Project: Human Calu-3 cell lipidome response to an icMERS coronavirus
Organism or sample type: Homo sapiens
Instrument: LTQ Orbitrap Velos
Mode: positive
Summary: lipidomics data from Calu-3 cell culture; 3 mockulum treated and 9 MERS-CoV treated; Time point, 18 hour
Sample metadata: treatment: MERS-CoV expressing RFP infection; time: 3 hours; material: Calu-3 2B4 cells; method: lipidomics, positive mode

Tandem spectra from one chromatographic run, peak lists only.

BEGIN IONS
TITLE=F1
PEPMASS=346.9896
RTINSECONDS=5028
187.029 204
259.268 237
265.122 165
287.203 351
289.113 272
305.153 186
311.272 206
328.251 159
329.313 999
338.264 211
END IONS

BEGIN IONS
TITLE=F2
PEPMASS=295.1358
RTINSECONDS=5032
179.045 128
207.081 116
221.149 91
235.042 241
237.093 310
249.185 75
253.161 86
259.253 80
277.136 999
278.187 135
END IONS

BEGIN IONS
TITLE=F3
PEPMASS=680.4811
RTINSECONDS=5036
595.134 283
596.097 213
620.569 390
621.476 135
622.637 326
624.494 339
645.708 150
662.008 187
662.696 999
663.497 399
END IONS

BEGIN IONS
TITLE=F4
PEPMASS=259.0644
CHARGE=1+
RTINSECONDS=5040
147.011 91
156.910 511
174.078 98
199.132 289
201.076 125
216.113 80
216.961 999
240.159 112
241.237 714
242.222 148
END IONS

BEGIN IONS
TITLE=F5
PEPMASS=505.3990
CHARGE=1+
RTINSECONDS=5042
417.397 188
420.174 137
423.029 276
431.407 122
445.357 423
447.279 269
486.798 161
487.472 999
488.391 340
496.890 400
END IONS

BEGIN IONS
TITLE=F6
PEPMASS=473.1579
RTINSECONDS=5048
103.075 111
104.992 137
123.042 49
187.916 46
195.036 778
237.083 429
296.942 98
320.973 45
361.158 284
417.219 999
END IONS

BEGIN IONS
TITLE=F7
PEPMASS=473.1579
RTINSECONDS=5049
195.066 99
237.040 999
389.179 66
413.243 173
414.346 61
415.191 155
417.283 622
454.746 141
455.405 202
456.447 96
END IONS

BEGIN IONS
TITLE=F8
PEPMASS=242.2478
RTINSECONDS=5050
164.929 60
181.166 88
181.987 999
183.018 659
183.961 211
196.155 62
200.064 49
206.118 42
224.107 200
225.171 232
END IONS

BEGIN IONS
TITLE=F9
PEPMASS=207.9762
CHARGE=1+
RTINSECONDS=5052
124.977 341
151.095 454
164.139 375
165.090 252
166.089 345
180.088 340
189.085 430
190.104 999
191.052 789
193.019 207
END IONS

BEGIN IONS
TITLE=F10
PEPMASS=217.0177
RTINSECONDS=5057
59.078 77
115.019 64
155.036 329
157.005 999
158.018 114
159.173 46
161.147 53
173.040 383
175.030 149
199.092 459
END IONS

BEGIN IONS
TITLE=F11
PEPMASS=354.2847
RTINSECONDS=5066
103.014 999
174.981 501
269.093 44
294.110 64
296.207 64
318.313 37
336.266 233
337.233 306
END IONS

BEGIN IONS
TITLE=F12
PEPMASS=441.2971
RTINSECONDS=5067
309.293 293
315.259 403
353.330 247
357.171 204
359.166 260
367.324 280
381.234 872
383.265 245
423.309 999
424.298 305
END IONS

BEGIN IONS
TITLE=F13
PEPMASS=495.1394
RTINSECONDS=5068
259.065 999
327.078 98
383.141 372
439.203 640
END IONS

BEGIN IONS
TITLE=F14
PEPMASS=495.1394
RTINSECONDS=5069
258.994 999
383.186 37
413.341 88
435.304 89
437.217 65
439.223 882
476.419 64
477.388 234
478.392 34
END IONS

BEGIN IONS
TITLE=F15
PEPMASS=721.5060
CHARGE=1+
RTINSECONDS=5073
184.074 999
185.078 79
232.164 52
255.018 56
400.997 142
447.174 52
END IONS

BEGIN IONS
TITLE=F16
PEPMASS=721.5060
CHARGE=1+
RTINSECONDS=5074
184.058 336
636.248 235
637.169 220
639.409 167
661.573 752
663.527 353
677.643 173
702.728 402
703.690 999
704.666 471
END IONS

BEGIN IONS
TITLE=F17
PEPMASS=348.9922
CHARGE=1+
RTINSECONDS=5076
187.078 120
195.126 98
267.082 167
289.206 416
291.256 166
303.285 91
305.210 193
306.210 91
331.276 999
332.381 94
END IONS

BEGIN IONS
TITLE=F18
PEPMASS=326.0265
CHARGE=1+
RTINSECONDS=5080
98.984 101
163.034 35
223.995 251
224.979 585
233.037 39
249.974 128
266.006 114
266.987 999
267.011 217
267.994 70
END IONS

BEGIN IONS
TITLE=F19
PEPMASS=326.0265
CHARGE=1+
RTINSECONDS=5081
133.068 54
137.040 59
197.126 98
239.199 60
245.113 118
251.001 239
267.014 999
285.195 63
309.318 239
310.255 62
END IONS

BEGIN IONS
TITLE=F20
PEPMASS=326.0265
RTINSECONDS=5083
193.215 47
233.215 51
265.083 79
266.004 999
267.037 299
268.212 75
289.248 51
307.237 191
308.228 322
309.295 73
END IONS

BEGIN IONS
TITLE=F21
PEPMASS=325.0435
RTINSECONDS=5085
237.068 87
243.040 83
251.077 80
264.971 999
265.967 328
267.122 233
283.170 98
289.183 132
306.173 93
307.205 767
END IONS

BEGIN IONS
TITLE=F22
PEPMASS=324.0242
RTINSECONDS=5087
180.046 125
238.983 363
264.189 979
265.093 732
266.121 309
267.176 124
289.301 123
305.283 706
306.249 999
307.276 392
END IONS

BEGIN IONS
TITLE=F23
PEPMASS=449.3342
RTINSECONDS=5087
90.125 630
97.102 828
109.101 683
149.025 970
150.027 840
179.026 989
206.202 661
304.951 637
391.236 614
431.409 999
END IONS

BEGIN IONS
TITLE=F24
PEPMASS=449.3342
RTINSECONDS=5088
141.075 317
142.058 139
290.248 285
291.209 317
308.210 140
365.205 170
389.196 535
391.193 320
431.363 999
432.337 249
END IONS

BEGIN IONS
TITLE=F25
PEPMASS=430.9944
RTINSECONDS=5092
98.984 999
104.992 632
208.953 443
210.950 202
311.295 613
312.297 140
320.919 88
342.015 54
343.015 47
361.027 59
END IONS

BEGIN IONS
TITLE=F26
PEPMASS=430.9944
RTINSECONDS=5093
237.044 193
311.313 663
318.938 565
320.925 999
349.004 345
371.322 193
373.214 201
412.275 248
413.272 614
414.149 181
END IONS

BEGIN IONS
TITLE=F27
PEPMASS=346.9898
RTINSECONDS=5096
104.992 999
123.079 293
132.062 220
135.116 198
184.986 354
265.023 219
286.983 360
288.994 262
END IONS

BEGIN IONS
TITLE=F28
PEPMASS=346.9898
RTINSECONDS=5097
186.950 155
259.093 105
264.919 204
287.190 275
289.262 152
303.202 170
305.097 120
328.284 159
329.241 999
330.131 112
END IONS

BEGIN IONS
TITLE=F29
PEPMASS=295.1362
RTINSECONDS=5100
123.045 82
137.116 91
179.060 122
207.154 85
235.132 260
237.105 361
249.236 98
259.222 120
277.232 999
278.263 216
END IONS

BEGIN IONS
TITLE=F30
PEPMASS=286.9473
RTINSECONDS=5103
104.992 999
177.068 319
205.046 37
208.034 35
END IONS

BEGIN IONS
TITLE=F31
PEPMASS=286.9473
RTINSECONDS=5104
104.924 999
177.037 114
205.073 142
227.146 101
229.009 177
241.190 71
244.082 76
245.116 74
268.225 156
269.202 461
END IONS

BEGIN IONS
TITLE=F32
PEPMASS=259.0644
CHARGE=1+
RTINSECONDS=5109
157.057 656
177.208 165
199.194 448
201.093 290
203.196 133
217.063 999
223.098 136
240.208 317
241.218 797
242.135 468
END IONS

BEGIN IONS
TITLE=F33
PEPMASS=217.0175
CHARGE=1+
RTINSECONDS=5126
115.056 56
128.988 45
155.030 314
157.057 999
157.972 60
159.126 49
173.008 309
174.985 100
175.966 44
199.038 567
END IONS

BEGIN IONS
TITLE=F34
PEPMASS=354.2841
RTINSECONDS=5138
103.044 999
175.069 511
272.005 35
294.202 75
295.053 38
336.322 257
337.386 375
END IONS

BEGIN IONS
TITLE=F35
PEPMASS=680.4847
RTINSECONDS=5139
535.552 162
595.319 530
598.218 160
620.530 527
621.281 193
622.589 214
623.252 257
624.698 166
662.672 999
663.568 642
END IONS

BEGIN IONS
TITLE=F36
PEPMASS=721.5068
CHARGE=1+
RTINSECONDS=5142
143.973 56
184.074 999
185.077 94
304.840 59
323.248 57
333.400 54
400.998 141
448.748 59
494.478 55
659.562 61
END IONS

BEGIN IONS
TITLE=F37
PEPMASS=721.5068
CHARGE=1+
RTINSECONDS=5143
636.352 291
637.207 247
639.567 448
660.687 245
661.594 752
662.496 256
663.393 304
702.905 287
703.698 999
704.610 573
END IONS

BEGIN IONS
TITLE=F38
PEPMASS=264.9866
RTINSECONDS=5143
221.993 74
222.977 999
223.978 266
224.979 31
247.242 75
264.987 769
END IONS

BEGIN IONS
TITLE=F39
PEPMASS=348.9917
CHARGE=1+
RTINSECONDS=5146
104.992 721
109.101 529
120.097 338
121.102 505
123.117 404
142.938 478
184.986 999
261.149 357
288.983 609
331.251 513
END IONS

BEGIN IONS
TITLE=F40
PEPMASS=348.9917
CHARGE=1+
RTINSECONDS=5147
186.847 196
267.050 282
288.208 109
289.222 486
291.227 147
305.310 151
307.138 163
313.319 107
331.200 999
332.196 136
END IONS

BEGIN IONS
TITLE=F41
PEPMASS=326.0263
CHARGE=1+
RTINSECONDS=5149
98.984 139
223.995 286
224.979 613
233.036 52
249.975 142
266.006 135
266.987 999
267.011 231
267.993 78
END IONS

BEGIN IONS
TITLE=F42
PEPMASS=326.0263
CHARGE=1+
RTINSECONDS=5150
137.098 64
197.155 89
245.138 135
251.013 274
253.220 81
266.957 999
285.141 68
308.374 81
309.268 327
310.343 66
END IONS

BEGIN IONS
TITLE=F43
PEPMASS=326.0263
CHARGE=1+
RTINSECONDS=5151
193.147 70
251.234 54
265.265 91
266.037 999
267.123 279
268.140 92
284.210 62
307.234 252
308.246 432
309.297 183
END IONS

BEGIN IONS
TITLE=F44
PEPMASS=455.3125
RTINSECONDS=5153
315.192 222
325.146 261
329.173 261
371.233 443
372.992 471
381.252 229
395.303 588
397.255 320
437.285 999
438.384 404
END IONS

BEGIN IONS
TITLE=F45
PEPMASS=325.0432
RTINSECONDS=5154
181.044 95
237.064 81
243.062 96
264.960 999
265.997 279
267.148 305
283.281 94
289.299 94
306.200 142
307.205 803
END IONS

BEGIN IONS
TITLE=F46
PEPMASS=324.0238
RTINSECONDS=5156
222.977 182
239.000 65
264.003 442
264.987 999
END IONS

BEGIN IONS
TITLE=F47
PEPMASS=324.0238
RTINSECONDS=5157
178.990 210
180.047 278
239.052 248
263.180 237
264.066 817
265.095 445
265.985 197
305.206 576
306.234 999
307.320 385
END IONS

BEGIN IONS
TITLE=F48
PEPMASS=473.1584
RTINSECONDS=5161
103.074 88
104.992 71
195.036 825
195.098 64
237.083 542
296.943 103
311.294 49
361.157 329
417.219 999
450.049 50
END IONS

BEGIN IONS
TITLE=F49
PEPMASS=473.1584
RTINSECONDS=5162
194.978 131
236.993 999
341.247 63
389.116 73
391.019 83
413.104 148
415.199 117
417.234 712
455.342 302
456.232 77
END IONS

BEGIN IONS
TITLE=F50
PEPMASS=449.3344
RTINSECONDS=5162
123.118 764
149.023 999
150.026 854
151.909 676
230.070 649
245.077 724
282.212 668
361.986 645
413.960 658
431.395 832
END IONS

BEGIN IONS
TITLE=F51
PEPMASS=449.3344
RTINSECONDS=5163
85.044 134
141.090 264
142.093 140
290.111 235
291.117 212
367.171 225
389.210 496
391.276 184
431.346 999
432.352 119
END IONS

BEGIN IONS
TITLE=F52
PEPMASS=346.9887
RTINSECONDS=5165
96.877 215
99.093 198
104.992 999
107.010 222
154.884 217
175.860 220
270.112 234
END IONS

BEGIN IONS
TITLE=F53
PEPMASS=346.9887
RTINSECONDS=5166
203.072 181
261.850 185
264.981 262
286.969 376
288.135 126
289.108 220
305.125 185
328.342 226
329.281 999
330.233 142
END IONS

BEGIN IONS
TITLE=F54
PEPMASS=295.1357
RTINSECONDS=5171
178.986 106
207.114 99
221.119 107
235.120 210
237.106 298
249.231 72
253.201 67
259.257 95
277.203 999
278.298 113
END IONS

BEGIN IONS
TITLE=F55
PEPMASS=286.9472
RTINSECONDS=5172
104.992 999
177.067 208
205.045 42
END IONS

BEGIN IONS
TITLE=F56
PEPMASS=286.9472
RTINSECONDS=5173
104.934 999
177.000 140
205.013 189
227.163 253
228.982 145
241.173 100
245.008 79
268.242 217
269.183 381
270.289 70
END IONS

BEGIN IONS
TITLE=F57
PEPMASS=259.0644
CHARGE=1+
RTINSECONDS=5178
156.866 578
177.042 232
185.124 276
199.106 476
201.149 250
215.197 197
216.115 238
217.002 999
240.220 284
241.180 586
END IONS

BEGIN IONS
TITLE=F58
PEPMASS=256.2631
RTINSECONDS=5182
136.953 187
193.053 125
196.046 244
210.176 173
214.129 245
220.092 158
221.188 118
238.131 999
239.174 812
256.266 357
END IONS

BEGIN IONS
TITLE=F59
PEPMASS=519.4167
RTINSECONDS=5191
433.894 121
437.048 264
445.388 109
457.437 119
459.238 463
460.229 146
461.246 337
501.429 999
502.410 216
510.711 125
END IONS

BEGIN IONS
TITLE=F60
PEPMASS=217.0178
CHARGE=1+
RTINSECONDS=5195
115.029 62
154.940 304
157.021 999
158.006 197
161.165 70
173.076 390
174.898 190
198.247 60
199.026 693
200.115 116
END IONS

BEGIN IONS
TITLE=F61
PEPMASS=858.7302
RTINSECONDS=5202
183.981 999
574.842 143
771.665 125
773.411 223
776.655 146
798.828 246
799.751 193
801.018 200
840.772 481
841.870 191
END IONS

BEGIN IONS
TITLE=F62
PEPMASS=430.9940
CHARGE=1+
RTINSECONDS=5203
98.984 999
104.992 411
184.986 46
208.954 168
210.953 64
311.295 742
312.297 147
343.012 39
344.671 35
361.024 45
END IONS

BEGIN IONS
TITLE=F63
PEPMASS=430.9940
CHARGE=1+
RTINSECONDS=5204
311.315 921
318.962 346
320.953 999
343.193 197
346.173 158
349.053 348
371.206 244
373.162 218
412.434 217
413.432 411
END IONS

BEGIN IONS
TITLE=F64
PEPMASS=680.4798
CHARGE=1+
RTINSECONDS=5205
595.396 241
598.432 120
620.268 339
621.257 271
622.675 232
623.494 186
624.574 235
644.512 149
662.646 999
663.624 525
END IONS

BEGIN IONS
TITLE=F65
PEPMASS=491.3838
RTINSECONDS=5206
270.287 82
403.313 100
405.867 133
407.006 92
409.108 338
429.417 106
431.296 299
433.215 262
473.387 999
474.356 224
END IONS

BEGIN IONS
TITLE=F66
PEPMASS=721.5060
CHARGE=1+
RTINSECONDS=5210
184.073 999
207.848 58
303.084 56
316.905 72
352.964 53
400.999 188
502.269 62
582.734 60
659.310 63
666.649 65
END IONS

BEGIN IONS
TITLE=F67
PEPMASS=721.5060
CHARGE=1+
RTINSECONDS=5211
183.950 382
636.289 271
639.311 288
661.431 999
662.724 230
663.526 260
664.241 198
702.845 276
703.586 697
704.437 305
END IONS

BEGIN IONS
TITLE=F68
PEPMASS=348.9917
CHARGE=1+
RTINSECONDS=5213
95.085 266
96.069 183
104.992 453
123.120 178
142.940 313
176.176 177
184.986 999
241.152 217
288.983 805
331.252 257
END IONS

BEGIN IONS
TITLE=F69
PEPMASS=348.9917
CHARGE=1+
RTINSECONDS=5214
235.149 89
249.278 153
261.179 152
266.999 301
289.183 213
291.129 160
303.264 112
313.304 118
330.344 124
331.339 999
END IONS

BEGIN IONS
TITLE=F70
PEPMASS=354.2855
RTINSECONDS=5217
103.001 999
175.117 502
294.215 35
295.080 33
296.157 38
312.130 33
336.284 191
337.211 253
END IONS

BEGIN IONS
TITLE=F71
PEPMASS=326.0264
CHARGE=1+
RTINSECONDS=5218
98.984 111
163.035 33
223.995 258
224.979 566
233.036 42
249.975 108
266.006 104
266.987 999
267.011 206
267.993 66
END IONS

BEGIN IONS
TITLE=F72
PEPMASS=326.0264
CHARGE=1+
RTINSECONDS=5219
133.007 105
136.939 67
197.046 71
245.054 142
251.004 283
266.082 67
267.018 999
285.209 69
308.297 75
309.220 299
END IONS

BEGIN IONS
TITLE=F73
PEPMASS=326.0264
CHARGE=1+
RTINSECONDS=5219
222.994 32
223.978 79
224.979 358
266.006 418
266.990 999
END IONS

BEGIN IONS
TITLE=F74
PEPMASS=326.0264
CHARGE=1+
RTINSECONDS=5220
241.200 59
251.232 54
265.197 101
266.017 999
267.049 302
268.197 69
290.298 80
307.335 226
308.230 385
309.192 139
END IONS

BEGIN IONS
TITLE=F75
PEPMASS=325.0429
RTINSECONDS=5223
180.949 113
243.092 153
251.144 112
265.001 989
265.995 432
267.153 278
279.233 91
283.187 122
306.340 184
307.301 999
END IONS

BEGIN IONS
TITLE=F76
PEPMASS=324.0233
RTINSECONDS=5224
179.006 178
179.967 165
263.207 260
264.061 880
264.971 709
266.023 264
282.150 176
305.259 553
306.263 999
307.253 283
END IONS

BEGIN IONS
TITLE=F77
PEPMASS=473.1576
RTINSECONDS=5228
103.075 107
104.992 79
116.968 68
123.043 54
195.036 939
237.083 457
296.943 87
361.157 409
387.862 47
417.220 999
END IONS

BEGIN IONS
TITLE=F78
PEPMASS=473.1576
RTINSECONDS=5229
194.974 85
237.042 999
341.246 73
389.189 75
413.179 166
415.305 99
417.281 854
454.492 103
455.438 291
456.306 88
END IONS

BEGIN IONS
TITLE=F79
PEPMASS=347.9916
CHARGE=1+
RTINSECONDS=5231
263.175 250
288.178 741
289.136 234
290.129 315
305.081 279
306.168 195
319.286 205
329.345 298
330.400 999
331.205 406
END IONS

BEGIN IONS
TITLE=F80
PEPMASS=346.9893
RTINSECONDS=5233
187.056 355
229.104 126
262.066 129
265.000 283
287.095 446
289.080 128
311.218 255
328.371 143
329.304 999
330.220 149
END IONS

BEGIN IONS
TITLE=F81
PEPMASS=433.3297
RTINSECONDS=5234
127.010 345
141.032 319
268.974 999
275.129 582
289.006 445
320.895 412
322.912 331
373.144 326
415.322 643
416.341 372
END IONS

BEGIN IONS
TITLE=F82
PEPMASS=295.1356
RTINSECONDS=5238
179.055 107
207.025 88
221.203 138
235.158 217
237.131 283
249.159 98
251.220 74
259.219 126
277.182 999
278.201 123
END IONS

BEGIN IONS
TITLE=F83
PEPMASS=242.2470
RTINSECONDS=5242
128.057 32
164.918 32
181.950 999
182.917 868
183.991 197
200.036 117
201.024 62
224.207 267
225.124 203
END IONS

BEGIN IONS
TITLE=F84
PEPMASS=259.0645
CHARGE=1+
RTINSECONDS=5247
156.939 512
177.049 272
199.166 402
213.110 109
216.137 112
217.021 999
231.144 172
240.170 363
241.215 543
242.078 332
END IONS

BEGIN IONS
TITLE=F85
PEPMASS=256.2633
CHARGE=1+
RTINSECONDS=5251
88.014 106
102.009 102
182.118 134
195.170 88
196.124 321
198.061 183
214.167 142
221.071 87
238.150 999
239.168 601
END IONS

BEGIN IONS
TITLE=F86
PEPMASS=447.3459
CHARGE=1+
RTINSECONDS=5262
85.018 244
99.037 215
141.019 813
148.913 83
289.052 999
307.130 386
387.214 38
429.329 78
431.089 43
END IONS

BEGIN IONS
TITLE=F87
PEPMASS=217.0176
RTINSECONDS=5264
115.036 101
155.050 355
156.019 64
157.028 999
158.049 113
173.087 513
174.104 64
175.127 161
175.965 49
199.051 535
END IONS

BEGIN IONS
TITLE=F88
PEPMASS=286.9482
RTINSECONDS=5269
104.992 999
177.068 154
205.045 35
END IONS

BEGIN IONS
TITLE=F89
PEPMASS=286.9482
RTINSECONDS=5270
104.968 999
139.060 108
177.067 171
205.076 193
226.194 151
227.156 258
229.106 277
268.264 261
269.231 679
270.154 182
END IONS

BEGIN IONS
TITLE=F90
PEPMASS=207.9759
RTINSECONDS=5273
83.963 182
147.186 213
151.045 446
161.163 244
165.011 337
166.125 672
166.958 229
180.172 300
190.197 999
191.015 814
END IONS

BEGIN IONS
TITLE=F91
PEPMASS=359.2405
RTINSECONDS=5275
271.158 99
274.053 160
277.155 119
299.032 247
301.134 124
317.207 149
323.239 104
341.207 609
342.153 104
359.244 999
END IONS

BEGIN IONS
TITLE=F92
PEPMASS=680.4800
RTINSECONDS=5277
595.296 303
598.416 151
606.364 105
620.347 313
621.269 287
622.745 284
623.708 121
624.470 181
662.466 999
663.542 632
END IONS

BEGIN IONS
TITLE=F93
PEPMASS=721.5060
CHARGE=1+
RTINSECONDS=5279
184.074 999
254.287 79
352.823 63
400.995 164
434.821 63
492.774 56
494.844 76
503.993 63
677.924 68
697.093 65
END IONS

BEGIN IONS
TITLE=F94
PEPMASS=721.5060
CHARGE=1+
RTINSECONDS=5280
184.120 151
597.662 158
636.228 135
637.164 139
639.452 168
660.913 132
661.783 335
663.565 197
703.491 999
704.601 243
END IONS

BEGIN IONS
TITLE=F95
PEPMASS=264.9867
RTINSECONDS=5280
221.993 65
222.977 999
223.978 266
224.979 38
247.242 66
264.987 786
END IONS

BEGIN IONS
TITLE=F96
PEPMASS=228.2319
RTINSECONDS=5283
128.026 716
168.077 599
170.122 358
186.037 403
186.954 259
192.206 94
193.220 90
200.145 84
210.189 999
211.057 541
END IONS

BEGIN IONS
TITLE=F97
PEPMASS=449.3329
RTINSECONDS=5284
141.093 105
142.163 128
290.226 225
291.241 238
361.315 109
367.132 219
389.326 436
391.201 235
431.372 999
432.509 114
END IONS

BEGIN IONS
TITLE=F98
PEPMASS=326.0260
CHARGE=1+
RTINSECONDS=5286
98.984 106
163.035 32
223.995 255
224.979 579
233.036 42
249.974 124
266.006 113
266.987 999
267.011 193
267.993 78
END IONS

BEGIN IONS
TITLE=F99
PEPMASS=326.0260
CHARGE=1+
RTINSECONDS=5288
137.016 79
197.091 103
239.248 59
245.137 149
251.034 252
253.272 73
267.072 999
285.195 69
308.337 59
309.285 265
END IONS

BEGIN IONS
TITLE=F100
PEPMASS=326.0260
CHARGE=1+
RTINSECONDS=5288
222.994 37
223.978 72
224.979 345
266.006 415
266.990 999
END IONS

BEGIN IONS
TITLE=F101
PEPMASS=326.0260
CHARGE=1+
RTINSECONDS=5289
241.092 55
244.061 54
265.189 109
266.001 999
267.060 290
268.213 61
284.234 49
289.341 52
308.256 385
309.266 107
END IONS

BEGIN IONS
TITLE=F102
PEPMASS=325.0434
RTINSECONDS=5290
237.212 113
243.045 114
265.008 999
266.090 326
267.162 328
279.224 86
283.208 107
289.281 113
306.333 153
307.240 758
END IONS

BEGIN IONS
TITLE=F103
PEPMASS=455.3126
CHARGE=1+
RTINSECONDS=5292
315.277 283
325.258 312
329.188 241
367.284 257
371.163 398
373.032 448
395.226 653
397.278 360
437.476 999
438.455 275
END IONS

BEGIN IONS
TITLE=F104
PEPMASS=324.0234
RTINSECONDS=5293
238.977 273
263.101 107
264.051 950
265.047 629
266.050 115
282.130 131
288.314 160
305.226 551
306.218 999
307.279 324
END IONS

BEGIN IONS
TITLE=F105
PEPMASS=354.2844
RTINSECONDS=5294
103.026 999
137.083 37
175.068 480
269.122 45
294.150 65
295.163 39
296.160 32
297.100 60
336.303 268
337.249 355
END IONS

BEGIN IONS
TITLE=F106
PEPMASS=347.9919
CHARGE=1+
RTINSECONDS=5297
95.085 220
98.078 192
104.992 315
155.075 165
167.047 179
184.986 999
240.088 180
261.148 206
288.983 518
331.233 220
END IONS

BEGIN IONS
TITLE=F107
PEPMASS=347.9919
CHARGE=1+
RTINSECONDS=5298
266.939 216
273.141 114
289.098 283
290.922 250
303.272 85
305.297 125
330.317 104
331.266 999
332.280 120
340.207 132
END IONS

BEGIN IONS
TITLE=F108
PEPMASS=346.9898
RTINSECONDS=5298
99.865 194
104.992 999
108.851 189
127.902 177
177.048 261
179.048 179
255.286 230
END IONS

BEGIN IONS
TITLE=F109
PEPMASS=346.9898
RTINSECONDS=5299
186.971 148
261.999 135
265.102 230
287.202 262
289.096 270
301.276 119
303.215 116
304.951 141
328.270 129
329.263 999
END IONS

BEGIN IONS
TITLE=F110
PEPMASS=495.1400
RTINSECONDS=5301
259.065 999
327.078 79
383.141 361
439.204 586
END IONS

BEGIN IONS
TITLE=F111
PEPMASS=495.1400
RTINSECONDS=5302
259.037 999
383.173 35
413.316 57
435.349 107
437.262 46
439.264 752
476.489 60
477.443 176
478.467 38
END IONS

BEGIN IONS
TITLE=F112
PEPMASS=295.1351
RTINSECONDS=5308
179.057 105
193.170 100
207.123 74
221.172 81
235.196 162
237.145 301
253.250 81
259.277 92
277.205 999
278.266 148
END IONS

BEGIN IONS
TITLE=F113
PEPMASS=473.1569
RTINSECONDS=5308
103.075 115
104.992 49
116.968 62
167.125 49
195.036 731
209.079 50
237.083 464
296.943 81
361.158 332
417.219 999
END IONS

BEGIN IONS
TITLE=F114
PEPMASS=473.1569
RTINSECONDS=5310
195.053 65
237.024 999
387.992 67
399.164 84
413.203 114
415.198 93
417.259 816
454.448 125
455.378 239
456.216 72
END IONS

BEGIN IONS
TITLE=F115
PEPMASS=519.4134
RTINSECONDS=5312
431.382 89
434.040 158
434.957 108
437.097 163
459.377 329
461.254 196
473.388 90
501.437 999
502.481 167
510.903 86
END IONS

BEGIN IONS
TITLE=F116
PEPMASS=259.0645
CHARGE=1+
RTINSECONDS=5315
156.858 454
188.991 150
199.180 241
203.132 157
217.075 999
223.072 149
240.197 161
241.227 670
242.159 320
259.064 232
END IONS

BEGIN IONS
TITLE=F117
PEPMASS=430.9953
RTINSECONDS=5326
98.984 999
104.992 383
208.953 172
210.950 42
311.295 769
312.299 152
343.013 42
361.026 38
409.809 35
413.316 38
END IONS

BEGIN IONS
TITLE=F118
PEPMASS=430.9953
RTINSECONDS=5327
104.931 253
237.110 165
311.307 836
318.939 525
320.931 999
343.087 214
348.974 436
371.152 384
373.157 260
413.402 541
END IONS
